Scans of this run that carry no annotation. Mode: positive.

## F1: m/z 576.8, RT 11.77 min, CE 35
[
558.7 -- 100
462.9 -- 81
355.1 -- 75
461.9 -- 69
482.9 -- 66
482.0 -- 39
441.1 -- 38
281.1 -- 33
559.9 -- 25
221.2 -- 24
266.8 -- 21
480.3 -- 19
415.4 -- 18
567.9 -- 15
]

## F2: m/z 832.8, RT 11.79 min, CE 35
[
696.7 -- 100
560.9 -- 17
739.0 -- 10
738.3 -- 8
431.0 -- 7
425.0 -- 7
718.8 -- 6
]

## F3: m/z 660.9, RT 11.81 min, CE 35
[
547.0 -- 100
528.9 -- 66
642.8 -- 44
546.1 -- 43
524.9 -- 37
643.6 -- 37
642.0 -- 32
567.0 -- 26
524.3 -- 17
660.8 -- 16
564.5 -- 14
431.0 -- 12
625.0 -- 10
563.1 -- 10
]

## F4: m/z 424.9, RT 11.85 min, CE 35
[
159.0 -- 100
330.9 -- 14
406.9 -- 8
]

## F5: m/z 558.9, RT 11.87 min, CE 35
[
424.9 -- 100
543.0 -- 74
467.0 -- 73
159.0 -- 43
447.0 -- 43
541.8 -- 25
446.3 -- 22
466.0 -- 19
464.5 -- 7
516.2 -- 5
419.2 -- 5
]

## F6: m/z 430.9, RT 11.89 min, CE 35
[
159.0 -- 100
342.0 -- 67
343.0 -- 39
341.1 -- 27
295.0 -- 15
317.0 -- 15
320.9 -- 14
319.0 -- 9
337.0 -- 9
412.8 -- 8
]

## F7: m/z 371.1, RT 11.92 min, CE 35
[
355.0 -- 100
352.8 -- 7
]

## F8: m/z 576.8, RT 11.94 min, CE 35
[
463.0 -- 100
482.8 -- 92
355.1 -- 65
558.9 -- 65
220.9 -- 50
557.6 -- 50
441.1 -- 49
415.2 -- 44
281.0 -- 36
461.8 -- 25
489.0 -- 23
479.8 -- 23
546.8 -- 23
576.5 -- 20
]

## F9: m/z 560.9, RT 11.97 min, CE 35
[
424.8 -- 100
466.5 -- 81
446.8 -- 65
542.9 -- 62
467.1 -- 57
159.0 -- 45
541.9 -- 24
560.7 -- 8
529.2 -- 5
]

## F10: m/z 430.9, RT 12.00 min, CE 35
[
158.9 -- 100
342.1 -- 60
343.1 -- 36
341.1 -- 24
294.8 -- 17
316.9 -- 12
336.9 -- 11
320.9 -- 10
412.9 -- 7
359.4 -- 7
334.7 -- 5
319.0 -- 4
]

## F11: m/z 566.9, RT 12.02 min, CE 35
[
431.0 -- 100
452.8 -- 21
548.9 -- 10
430.4 -- 10
472.8 -- 7
548.1 -- 5
]

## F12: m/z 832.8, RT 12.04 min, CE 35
[
696.8 -- 100
738.7 -- 17
560.9 -- 12
425.0 -- 9
718.8 -- 7
430.9 -- 6
]

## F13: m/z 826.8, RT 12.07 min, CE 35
[
690.9 -- 100
708.1 -- 15
689.8 -- 15
733.0 -- 10
808.8 -- 6
545.0 -- 5
712.0 -- 4
]

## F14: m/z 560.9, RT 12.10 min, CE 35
[
466.9 -- 100
425.1 -- 61
542.8 -- 51
446.9 -- 43
159.1 -- 41
424.4 -- 26
541.9 -- 19
446.0 -- 13
561.0 -- 8
465.1 -- 6
463.6 -- 6
373.0 -- 5
441.5 -- 5
484.8 -- 4
]

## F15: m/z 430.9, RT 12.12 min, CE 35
[
159.0 -- 100
342.0 -- 56
343.0 -- 30
341.0 -- 18
294.9 -- 17
316.9 -- 13
320.9 -- 9
337.0 -- 9
412.9 -- 8
359.8 -- 6
318.9 -- 5
]

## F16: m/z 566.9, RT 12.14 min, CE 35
[
431.0 -- 100
452.9 -- 19
548.8 -- 14
473.0 -- 7
430.3 -- 6
]

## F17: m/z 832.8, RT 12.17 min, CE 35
[
696.9 -- 100
738.8 -- 22
561.0 -- 14
696.3 -- 13
424.8 -- 10
718.8 -- 8
430.9 -- 6
]

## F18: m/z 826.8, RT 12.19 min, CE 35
[
690.8 -- 100
733.0 -- 13
689.7 -- 13
708.3 -- 8
712.8 -- 6
561.1 -- 5
711.9 -- 5
707.6 -- 5
]

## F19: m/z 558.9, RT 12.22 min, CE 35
[
466.8 -- 100
424.8 -- 75
542.9 -- 47
447.1 -- 43
159.0 -- 37
542.0 -- 16
446.1 -- 11
423.8 -- 6
543.9 -- 5
]

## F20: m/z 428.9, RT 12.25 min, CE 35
[
158.9 -- 100
342.1 -- 52
343.1 -- 31
341.1 -- 16
294.9 -- 16
336.9 -- 14
413.0 -- 9
317.0 -- 9
321.0 -- 9
319.0 -- 5
359.5 -- 4
]

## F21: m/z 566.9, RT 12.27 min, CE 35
[
430.9 -- 100
452.9 -- 15
548.4 -- 10
549.0 -- 9
472.8 -- 4
]

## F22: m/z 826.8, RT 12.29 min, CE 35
[
690.9 -- 100
732.9 -- 14
690.0 -- 13
708.0 -- 8
712.8 -- 7
545.0 -- 6
711.7 -- 5
]

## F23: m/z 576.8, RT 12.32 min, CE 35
[
482.8 -- 100
558.7 -- 94
462.9 -- 75
462.0 -- 55
355.1 -- 36
557.9 -- 30
440.9 -- 23
281.1 -- 21
480.4 -- 18
540.8 -- 17
415.1 -- 15
440.0 -- 14
221.1 -- 14
577.1 -- 14
]

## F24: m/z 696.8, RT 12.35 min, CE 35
[
560.9 -- 100
]

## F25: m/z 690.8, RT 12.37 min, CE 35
[
596.9 -- 100
554.9 -- 27
614.7 -- 12
671.9 -- 10
577.0 -- 8
576.0 -- 7
672.7 -- 7
554.1 -- 7
572.5 -- 5
]

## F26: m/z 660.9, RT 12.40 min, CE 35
[
546.8 -- 100
566.7 -- 67
642.7 -- 60
528.7 -- 37
545.7 -- 34
524.9 -- 33
564.8 -- 17
641.7 -- 15
660.6 -- 12
624.9 -- 11
524.1 -- 11
564.0 -- 10
623.0 -- 6
583.7 -- 6
]

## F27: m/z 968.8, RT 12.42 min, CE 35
[
832.8 -- 100
560.9 -- 84
696.9 -- 51
854.6 -- 25
832.1 -- 20
696.1 -- 5
950.7 -- 4
]

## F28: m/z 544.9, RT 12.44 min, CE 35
[
430.7 -- 100
526.8 -- 32
159.0 -- 18
451.0 -- 16
525.7 -- 10
468.7 -- 5
]

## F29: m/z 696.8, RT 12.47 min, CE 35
[
560.9 -- 100
560.2 -- 6
]

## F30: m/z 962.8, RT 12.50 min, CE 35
[
826.8 -- 100
848.7 -- 5
]

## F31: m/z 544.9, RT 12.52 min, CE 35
[
430.8 -- 100
526.9 -- 38
159.0 -- 20
450.9 -- 10
526.0 -- 9
449.9 -- 5
545.1 -- 4
]

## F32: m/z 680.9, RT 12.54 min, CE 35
[
545.0 -- 100
566.8 -- 33
587.0 -- 31
662.9 -- 25
544.3 -- 10
566.0 -- 8
661.8 -- 5
]

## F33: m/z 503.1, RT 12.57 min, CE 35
[
281.0 -- 100
484.9 -- 30
415.0 -- 30
408.8 -- 11
341.1 -- 10
298.7 -- 8
221.1 -- 7
388.7 -- 5
]

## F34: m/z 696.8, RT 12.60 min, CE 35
[
560.8 -- 100
]

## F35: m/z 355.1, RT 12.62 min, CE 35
[
267.0 -- 100
284.8 -- 13
339.1 -- 5
]

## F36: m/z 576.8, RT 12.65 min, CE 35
[
482.9 -- 100
558.9 -- 92
462.9 -- 65
461.9 -- 55
558.1 -- 48
480.9 -- 27
441.1 -- 25
355.0 -- 22
439.9 -- 20
482.0 -- 16
415.1 -- 16
401.0 -- 14
281.1 -- 12
556.9 -- 12
]

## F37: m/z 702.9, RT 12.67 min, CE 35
[
431.0 -- 100
295.0 -- 87
684.9 -- 82
589.0 -- 73
566.9 -- 44
609.0 -- 30
588.2 -- 13
570.9 -- 13
565.9 -- 9
606.8 -- 8
587.2 -- 7
684.1 -- 4
]

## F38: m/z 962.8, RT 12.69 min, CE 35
[
826.9 -- 100
826.3 -- 10
848.7 -- 7
690.9 -- 4
]

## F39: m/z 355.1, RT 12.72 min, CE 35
[
267.0 -- 100
284.9 -- 13
339.1 -- 5
]

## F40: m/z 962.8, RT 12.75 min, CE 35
[
826.7 -- 100
848.3 -- 5
868.8 -- 4
]

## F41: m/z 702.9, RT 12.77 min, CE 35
[
430.9 -- 100
294.8 -- 78
684.8 -- 75
588.7 -- 68
566.9 -- 52
608.9 -- 29
587.8 -- 19
565.9 -- 14
702.8 -- 8
607.0 -- 6
666.9 -- 6
571.0 -- 5
606.4 -- 5
657.6 -- 4
]

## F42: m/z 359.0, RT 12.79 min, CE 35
[
341.0 -- 100
269.9 -- 22
269.0 -- 18
271.0 -- 12
268.1 -- 9
326.9 -- 9
287.9 -- 4
]

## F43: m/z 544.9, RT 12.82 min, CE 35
[
430.9 -- 100
526.9 -- 31
158.9 -- 28
450.9 -- 18
449.8 -- 8
544.8 -- 5
525.9 -- 5
468.9 -- 5
]

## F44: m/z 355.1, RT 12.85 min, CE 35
[
267.0 -- 100
285.0 -- 13
339.1 -- 4
]

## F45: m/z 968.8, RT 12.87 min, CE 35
[
832.8 -- 100
560.8 -- 73
696.7 -- 64
832.1 -- 44
854.9 -- 27
950.7 -- 9
874.9 -- 4
]

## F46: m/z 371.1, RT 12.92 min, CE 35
[
355.2 -- 100
352.8 -- 12
354.5 -- 11
]

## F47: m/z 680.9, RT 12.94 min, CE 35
[
544.9 -- 100
587.1 -- 23
566.9 -- 20
662.6 -- 17
565.9 -- 12
586.3 -- 8
]

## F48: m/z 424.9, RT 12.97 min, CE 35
[
158.9 -- 100
330.9 -- 16
406.9 -- 10
405.9 -- 5
]

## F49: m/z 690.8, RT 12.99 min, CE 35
[
596.8 -- 100
554.9 -- 25
672.9 -- 19
577.0 -- 15
575.9 -- 14
671.8 -- 12
614.5 -- 7
572.1 -- 7
553.9 -- 5
]

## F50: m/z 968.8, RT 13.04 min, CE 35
[
832.8 -- 100
560.8 -- 93
696.7 -- 71
854.7 -- 44
832.0 -- 14
950.5 -- 12
874.8 -- 5
]

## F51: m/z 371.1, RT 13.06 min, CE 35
[
355.1 -- 100
352.9 -- 9
]

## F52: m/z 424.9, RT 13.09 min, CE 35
[
159.0 -- 100
330.9 -- 14
406.9 -- 8
405.9 -- 4
]

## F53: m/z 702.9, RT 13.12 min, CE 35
[
430.9 -- 100
294.9 -- 92
684.9 -- 80
589.0 -- 75
566.8 -- 58
588.2 -- 26
608.9 -- 20
606.9 -- 11
565.8 -- 10
666.8 -- 8
626.6 -- 5
606.3 -- 5
570.9 -- 4
684.2 -- 4
]

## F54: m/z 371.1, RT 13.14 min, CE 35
[
355.1 -- 100
352.9 -- 9
]

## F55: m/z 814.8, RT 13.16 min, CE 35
[
700.8 -- 100
796.8 -- 39
678.8 -- 24
700.0 -- 16
429.1 -- 9
677.8 -- 8
721.0 -- 8
795.9 -- 7
719.0 -- 6
]

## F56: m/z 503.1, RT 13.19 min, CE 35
[
281.0 -- 100
484.8 -- 27
415.0 -- 24
409.0 -- 17
341.1 -- 11
298.5 -- 9
466.9 -- 8
221.1 -- 6
159.0 -- 6
265.0 -- 6
486.0 -- 5
]

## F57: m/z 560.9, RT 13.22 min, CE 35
[
466.8 -- 100
425.0 -- 70
542.8 -- 57
446.7 -- 52
541.7 -- 29
158.9 -- 23
561.0 -- 8
423.9 -- 8
543.9 -- 6
484.4 -- 5
524.9 -- 5
519.9 -- 4
]

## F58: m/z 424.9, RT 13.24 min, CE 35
[
158.9 -- 100
330.9 -- 16
406.9 -- 9
406.0 -- 7
311.0 -- 4
]

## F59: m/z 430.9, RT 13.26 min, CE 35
[
158.8 -- 100
342.1 -- 52
343.1 -- 29
341.0 -- 19
295.0 -- 16
336.9 -- 16
320.9 -- 9
412.9 -- 8
317.0 -- 6
412.0 -- 5
318.9 -- 5
359.6 -- 5
360.4 -- 4
]

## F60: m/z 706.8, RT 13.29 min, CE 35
[
572.8 -- 100
595.0 -- 73
690.7 -- 69
594.2 -- 60
615.0 -- 52
593.1 -- 20
632.5 -- 16
689.6 -- 15
613.8 -- 14
691.6 -- 14
672.3 -- 11
611.9 -- 10
612.7 -- 9
576.9 -- 9
]

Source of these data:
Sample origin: Homo sapiens
MS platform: Thermo LTQ XL
Method: gel loaded with 2ug_Protein
Treatment: exercise on treadmill
Fraction: gel slice D
Material: sweat
Run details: chromatography: Reversed phase; Easy-Spray PepMap 50µm x 150µm, 100Å, 2µm
Study: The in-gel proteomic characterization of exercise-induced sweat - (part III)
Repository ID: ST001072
